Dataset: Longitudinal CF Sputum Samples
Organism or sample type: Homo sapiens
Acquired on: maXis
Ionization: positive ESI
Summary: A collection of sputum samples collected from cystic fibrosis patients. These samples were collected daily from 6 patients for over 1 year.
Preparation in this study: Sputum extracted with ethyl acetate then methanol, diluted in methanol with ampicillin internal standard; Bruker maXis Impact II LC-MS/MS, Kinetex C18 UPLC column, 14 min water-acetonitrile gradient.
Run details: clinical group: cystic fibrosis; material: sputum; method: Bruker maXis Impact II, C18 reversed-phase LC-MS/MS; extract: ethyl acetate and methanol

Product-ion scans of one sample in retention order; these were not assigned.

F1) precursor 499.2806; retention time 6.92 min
104.109	7
105.110	5
133.059	4
145.995	3
147.115	2
184.072	16
185.092	4
210.966	2
281.224	2
338.156	4
339.288	14
340.300	3
361.274	7
376.992	2
379.276	5
389.218	2
441.243	8
459.248	100
460.236	4
472.796	3
475.211	19
476.202	7
477.235	2
478.280	3
482.355	9
493.224	3
496.344	5
497.343	4

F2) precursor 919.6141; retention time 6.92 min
104.107	16
216.065	7
266.285	5
284.290	5
339.289	48
340.292	13
397.260	3
398.271	3
419.252	6
420.292	4
438.297	38
439.299	10
440.312	20
441.311	3
462.297	26
463.297	4
464.308	3
480.310	100
481.312	39
482.267	3
482.360	92
483.364	29
484.362	6
502.287	3
504.335	9
522.363	3
544.332	7
787.850	4

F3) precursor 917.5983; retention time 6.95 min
104.107	8
216.062	3
284.292	3
308.291	2
339.286	33
340.291	11
419.258	6
420.281	5
438.296	43
439.301	10
462.294	18
463.298	6
464.299	2
480.307	98
481.312	25
482.359	100
483.362	21
484.361	5
522.358	5
544.332	11
545.325	2
655.568	3

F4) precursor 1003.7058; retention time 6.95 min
104.107	11
184.074	6
438.287	3
480.343	4
482.360	90
483.362	23
484.366	4
504.345	3
522.355	100
523.359	36
524.363	7
544.338	6
585.451	2
1001.710	2
1003.713	29

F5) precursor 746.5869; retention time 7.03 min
184.073	100
185.076	4
265.251	3
361.272	3
605.548	45
606.554	19
607.557	5

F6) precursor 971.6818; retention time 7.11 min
104.105	7
264.268	17
282.277	3
365.308	3
464.314	8
506.330	9
506.358	12
508.376	100
509.381	27
510.369	10
511.357	2
530.359	2
612.600	4
614.622	3
628.603	6
629.607	2
630.622	22
631.621	6
954.720	5
955.737	4

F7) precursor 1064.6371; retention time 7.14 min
184.073	6
204.080	14
264.266	4
293.179	5
344.182	5
366.146	8
446.320	4
464.311	100
465.315	22
466.317	13
520.507	10
528.341	5
530.349	4
532.826	4
548.383	6
570.339	6
584.320	4
606.578	5
616.449	5
626.181	4
682.590	4
743.536	4
810.422	5
822.005	5
836.639	5
852.940	5
905.502	4
1047.703	6

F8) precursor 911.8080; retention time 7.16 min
202.080	19
204.086	16
289.145	15
355.251	15
359.190	16
366.143	16
384.758	16
422.316	14
448.238	19
452.307	15
464.314	20
494.320	24
506.346	26
624.319	14
631.554	16
635.839	20
651.523	19
653.549	24
654.534	17
655.571	33
671.396	17
784.627	15
810.569	16
838.207	22
855.522	14
909.533	43
910.015	21
911.808	100

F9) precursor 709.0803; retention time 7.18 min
131.049	2
155.007	2
184.072	100
185.077	11
268.224	2
523.473	3
564.536	4
605.739	2
705.586	3
706.538	26
707.536	12
709.077	6

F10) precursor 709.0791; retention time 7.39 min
184.073	100
185.077	8
186.078	4
705.591	4
706.543	15
707.540	12
709.081	3

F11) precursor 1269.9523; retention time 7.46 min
184.071	13
464.315	5
482.320	17
483.323	7
506.357	3
522.408	3
524.370	100
525.374	27
526.378	5
546.351	13
547.376	4
605.552	3
606.558	5
648.617	3
720.593	3
742.578	3
746.599	11
746.687	2
749.630	3
762.656	2
786.609	8
787.615	4
788.633	7
789.520	3
789.612	3
808.598	3
878.702	3
1269.965	15

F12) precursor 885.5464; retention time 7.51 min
104.104	7
125.095	9
143.141	7
184.073	67
185.077	9
203.178	16
259.239	7
269.218	11
271.159	7
283.018	29
336.077	8
339.284	19
341.304	33
477.206	7
605.555	17
606.555	10
618.367	8
625.515	84
626.521	24
627.533	100
628.539	17
629.550	61
630.559	11
686.270	6
754.526	12
820.447	7
882.720	7
885.536	11

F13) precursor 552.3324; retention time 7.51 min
95.087	7
104.100	7
110.077	6
112.122	8
123.117	6
124.045	6
124.997	10
130.069	6
137.055	6
153.091	6
155.011	9
163.145	7
173.024	6
180.960	8
184.074	100
184.108	7
186.075	5
207.133	7
253.100	6
321.203	6
324.067	7
367.314	24
368.331	8
380.335	5
394.250	6
419.306	6
443.722	6
490.287	6

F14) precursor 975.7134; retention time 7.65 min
104.105	4
264.266	10
265.267	3
466.327	5
508.384	5
509.375	3
510.285	2
510.391	100
511.394	32
512.392	8
612.602	3
613.611	4
630.615	21
631.625	8
632.601	2
632.639	4
954.730	4
955.720	4

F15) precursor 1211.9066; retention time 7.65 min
184.073	42
185.073	10
361.267	10
364.266	11
390.274	8
466.328	44
467.333	12
510.387	42
511.399	21
605.542	68
606.550	16
607.546	19
657.260	9
721.580	7
732.552	11
742.562	18
744.599	23
745.586	7
746.507	17
746.599	100
747.574	50
748.604	25
749.617	16
750.544	44
751.567	10
792.571	7
810.588	8
954.873	7

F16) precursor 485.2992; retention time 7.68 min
99.046	7
110.073	5
110.108	5
135.118	5
137.056	4
145.998	13
151.148	4
176.994	29
177.048	5
210.129	5
223.124	4
237.140	5
241.177	4
246.988	4
279.203	4
291.231	4
309.123	4
334.299	5
382.983	4
391.331	4
397.709	4
427.267	12
444.899	4
445.269	100
445.384	4
445.505	4
451.348	5
479.246	6

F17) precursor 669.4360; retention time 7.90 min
138.055	100
139.057	14
144.065	9
168.066	62
186.077	22
187.076	8
204.086	42
205.087	7
215.147	8
245.063	7
264.267	46
265.268	8
272.149	8
350.684	8
366.135	49
367.145	9
369.210	7
409.326	7
455.262	7
532.363	8
600.610	7
612.596	11
613.606	18
614.608	7
630.625	51
631.637	8
632.636	10
633.633	10

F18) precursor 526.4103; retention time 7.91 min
95.086	4
98.983	4
102.090	10
104.105	7
108.095	4
121.063	5
123.118	15
127.045	4
164.081	4
184.070	11
185.084	6
195.100	5
201.071	5
207.116	5
255.233	30
256.234	6
283.170	4
295.148	4
308.290	4
312.288	100
313.295	23
314.287	6
327.204	8
338.308	4
341.306	13
430.219	4
524.405	9
526.417	12

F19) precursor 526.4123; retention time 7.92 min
89.058	4
97.101	4
98.987	6
102.091	24
104.105	6
121.068	4
121.947	4
123.042	6
123.119	20
133.083	9
177.115	6
184.071	23
209.079	4
213.029	4
239.158	5
247.134	4
255.231	42
256.223	3
272.263	4
283.117	4
298.209	5
312.288	100
313.294	23
314.292	6
339.303	8
341.303	6
355.164	4
383.309	4

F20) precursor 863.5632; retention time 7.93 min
97.101	6
109.102	9
131.087	6
184.074	62
208.986	6
221.103	7
246.226	6
267.267	6
307.290	6
319.273	7
386.175	7
389.304	7
507.779	7
520.505	8
522.514	6
600.511	8
601.518	28
602.513	9
602.539	9
603.532	76
604.545	19
605.548	100
606.556	14
634.690	6
664.364	7
861.500	6
861.600	6
861.903	6

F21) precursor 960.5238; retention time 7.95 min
120.079	36
237.122	100
238.123	15
384.184	13
498.315	10
537.241	9
546.269	13
555.252	9
556.263	13
683.313	14
732.359	12
742.371	9
742.560	10
782.382	9
791.918	9
842.453	19
871.849	9
881.469	10
881.840	9
882.495	10
889.996	20
890.500	15
890.998	18
930.504	21
930.835	10
931.164	19
956.025	9
960.520	12

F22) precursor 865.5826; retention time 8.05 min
109.100	7
123.045	6
123.119	7
150.062	7
173.120	6
177.126	7
184.072	60
185.081	11
207.997	6
211.132	7
264.268	23
269.122	7
287.135	6
341.312	6
358.174	7
405.203	7
521.513	8
540.542	8
601.528	15
602.517	12
603.533	51
604.535	22
605.548	100
606.545	38
606.647	8
607.570	8
804.544	7
845.430	7

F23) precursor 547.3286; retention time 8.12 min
104.108	7
111.046	4
123.081	3
138.053	3
148.051	4
157.043	4
165.051	3
177.165	4
184.072	8
185.014	4
189.166	4
191.144	4
197.097	3
263.048	7
319.111	43
320.115	16
337.127	6
338.123	6
375.173	100
376.181	21
431.234	18
432.234	4
459.329	6
487.290	5
487.469	4
488.295	7
530.361	4
545.383	5

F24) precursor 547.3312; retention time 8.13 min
104.104	3
104.122	2
105.034	3
123.113	3
156.075	4
184.071	16
248.243	3
258.039	2
263.042	3
305.217	3
319.108	39
320.112	9
321.097	2
347.179	3
375.172	100
375.330	3
376.179	39
377.175	3
394.190	2
431.174	2
431.233	30
431.287	4
432.236	9
433.243	3
468.798	3
487.296	8
509.274	7
510.294	2

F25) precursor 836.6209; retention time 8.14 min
86.096	3
125.002	2
184.073	100
185.076	11
186.072	3
361.269	12
362.281	3
388.288	2
390.306	2
575.498	9
576.507	2
577.511	3
651.522	3
652.547	4
653.545	7
654.624	2
655.555	4
834.622	3
836.620	4

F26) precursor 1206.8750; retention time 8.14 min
184.072	20
267.164	3
318.154	3
330.293	4
361.289	3
583.500	5
601.500	3
605.545	5
605.581	4
657.225	9
718.566	18
719.576	16
720.591	100
720.812	3
721.584	54
722.593	13
723.606	3
724.526	6
725.534	4
733.336	3
766.580	4
768.610	3
788.629	5
792.588	4
802.675	3
810.599	5
1025.264	4
1203.962	5

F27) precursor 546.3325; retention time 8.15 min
98.983	2
112.109	2
125.001	2
149.131	2
163.110	2
184.074	6
220.205	3
263.046	5
264.038	2
319.105	22
319.196	3
320.121	8
372.364	7
375.171	100
376.175	22
391.375	4
394.182	2
417.325	3
431.231	27
431.385	2
432.242	4
433.238	2
475.235	2
487.304	3
488.286	2
488.332	2
509.289	2
544.381	2

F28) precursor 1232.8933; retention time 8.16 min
184.073	45
185.076	8
205.095	5
277.180	5
285.130	4
361.261	4
366.138	8
387.289	4
390.278	8
605.540	8
606.537	5
734.560	4
742.569	28
743.578	14
744.587	25
745.597	9
746.603	100
747.607	47
748.511	5
748.603	16
749.567	4
749.612	8
750.535	13
760.585	6
768.585	4
793.589	4
795.597	4
809.572	4

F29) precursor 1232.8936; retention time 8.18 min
184.073	24
339.285	9
366.134	6
462.306	7
605.543	15
609.527	6
720.595	12
724.516	6
732.560	8
742.574	24
743.564	13
744.584	48
745.590	14
746.514	10
746.597	100
747.612	65
748.605	23
750.538	12
751.536	9
753.566	9
760.584	9
768.566	10
770.611	8
774.634	9
789.616	9
790.589	7
826.668	7
1223.188	6

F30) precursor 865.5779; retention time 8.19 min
83.086	10
137.133	6
143.083	6
184.073	81
201.160	6
215.141	7
216.157	6
264.267	6
265.278	8
336.249	8
341.304	13
369.190	8
389.303	9
435.154	7
444.301	7
487.323	6
504.287	6
509.272	7
520.513	9
601.514	10
602.520	11
603.531	38
604.534	23
605.550	100
605.653	6
606.545	42
607.550	19
642.339	6
